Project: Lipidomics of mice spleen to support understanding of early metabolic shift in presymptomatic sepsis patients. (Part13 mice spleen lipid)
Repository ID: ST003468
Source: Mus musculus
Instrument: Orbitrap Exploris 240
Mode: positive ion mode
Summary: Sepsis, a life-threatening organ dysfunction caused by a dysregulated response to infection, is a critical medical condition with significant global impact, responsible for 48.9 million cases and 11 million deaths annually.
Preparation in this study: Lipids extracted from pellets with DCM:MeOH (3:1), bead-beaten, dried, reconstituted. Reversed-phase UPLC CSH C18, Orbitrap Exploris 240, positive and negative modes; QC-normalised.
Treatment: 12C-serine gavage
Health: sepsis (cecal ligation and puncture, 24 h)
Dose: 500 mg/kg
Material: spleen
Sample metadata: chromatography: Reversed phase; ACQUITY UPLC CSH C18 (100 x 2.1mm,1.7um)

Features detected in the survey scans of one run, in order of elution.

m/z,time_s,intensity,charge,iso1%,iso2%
796.808,798,4.6e5,-,-,-
748.441,798,4.6e5,-,-,-
766.123,798,4.4e5,-,-,-
850.749,798,4.3e5,-,-,-
812.348,798,4.2e5,-,-,-
793.696,798,3.8e5,-,-,-
900.709,798,3.3e5,-,-,-
783.079,798,2.7e5,-,-,-
772.581,799,9.3e5,-,-,-
806.600,799,9.2e5,-,-,-
852.626,799,7.8e5,-,-,-
834.241,799,7.5e5,-,-,-
777.574,799,7.5e5,-,-,-
776.617,799,7.4e5,-,-,-
821.605,799,6.7e5,-,-,-
782.244,799,6.7e5,-,-,-
799.592,799,6.3e5,-,-,-
782.467,799,6.0e5,-,-,-
777.460,799,5.9e5,-,-,-
814.225,799,5.7e5,-,-,-
843.371,799,5.7e5,-,-,-
826.858,799,5.7e5,-,-,-
766.236,799,5.6e5,-,-,-
844.646,799,5.6e5,-,-,-
771.122,799,5.3e5,-,-,-
783.911,799,5.2e5,-,-,-
821.479,799,5.1e5,2,60,-
837.992,799,5.0e5,-,-,-
809.927,799,4.8e5,-,-,-
852.501,799,4.8e5,-,-,-
844.997,799,4.8e5,-,-,-
785.690,799,4.8e5,-,-,-
784.021,799,4.7e5,-,-,-
813.976,799,4.7e5,-,-,-
788.468,799,4.6e5,-,-,-
828.484,799,4.6e5,-,-,-
841.369,799,4.5e5,-,-,-
861.502,799,4.5e5,-,-,-
805.263,799,4.5e5,-,-,-
832.236,799,4.3e5,-,-,-
787.135,799,4.3e5,3,102,-
859.755,799,4.3e5,-,-,-
795.141,799,4.1e5,-,-,-
850.498,799,3.6e5,-,-,-
832.363,799,3.5e5,-,-,-
921.678,799,3.4e5,-,-,-
1111.322,799,3.4e5,-,-,-
746.662,799,3.3e5,-,-,-
764.454,799,3.3e5,-,-,-
771.015,799,3.2e5,-,-,-
774.013,799,2.9e5,-,-,-
1169.613,799,2.8e5,-,-,-
795.256,800,6.6e5,-,-,-
950.703,800,6.3e5,-,-,-
837.618,800,5.4e5,-,-,-
835.867,800,5.2e5,-,-,-
795.963,800,5.1e5,-,-,-
787.246,800,5.0e5,-,-,-
828.608,800,4.8e5,-,-,-
832.491,800,4.5e5,-,-,-
854.127,800,4.4e5,-,-,-
806.709,800,4.3e5,-,-,-
998.290,800,4.3e5,-,-,-
826.734,800,3.8e5,-,-,-
1169.864,800,3.7e5,-,-,-
876.142,800,3.6e5,-,-,-
844.870,800,3.4e5,-,-,-
965.715,800,3.1e5,-,-,-
805.149,800,3.1e5,-,-,-
939.097,800,2.8e5,-,-,-
939.303,800,2.6e5,-,-,-
785.466,800,6.0e5,-,-,-
814.596,800,5.8e5,-,-,-
825.656,800,4.9e5,-,-,-
800.037,800,4.8e5,-,-,-
815.849,800,4.7e5,-,-,-
782.572,800,3.9e5,-,-,-
664.587,800,3.8e5,-,-,-
797.033,800,3.7e5,-,-,-
827.609,800,3.6e5,-,-,-
809.816,800,3.6e5,-,-,-
790.249,800,3.3e5,-,-,-
1198.635,800,3.1e5,-,-,-
850.377,800,3.1e5,-,-,-
1198.385,800,2.9e5,-,-,-
644.598,801,9.9e5,1,43,-
779.130,801,6.6e5,-,-,-
666.579,801,6.2e5,-,-,-
809.598,801,5.7e5,-,-,-
804.928,801,5.3e5,-,-,-
792.029,801,4.9e5,-,-,-
717.686,801,3.9e5,-,-,-
787.025,801,3.6e5,-,-,-
848.510,801,3.6e5,-,-,-
974.125,801,3.4e5,-,-,-
766.009,801,3.0e5,-,-,-
658.486,801,2.9e5,-,-,-
610.540,802,2.0e6,1,36,-
605.585,802,1.1e6,1,35,-
626.514,802,7.7e5,-,-,-
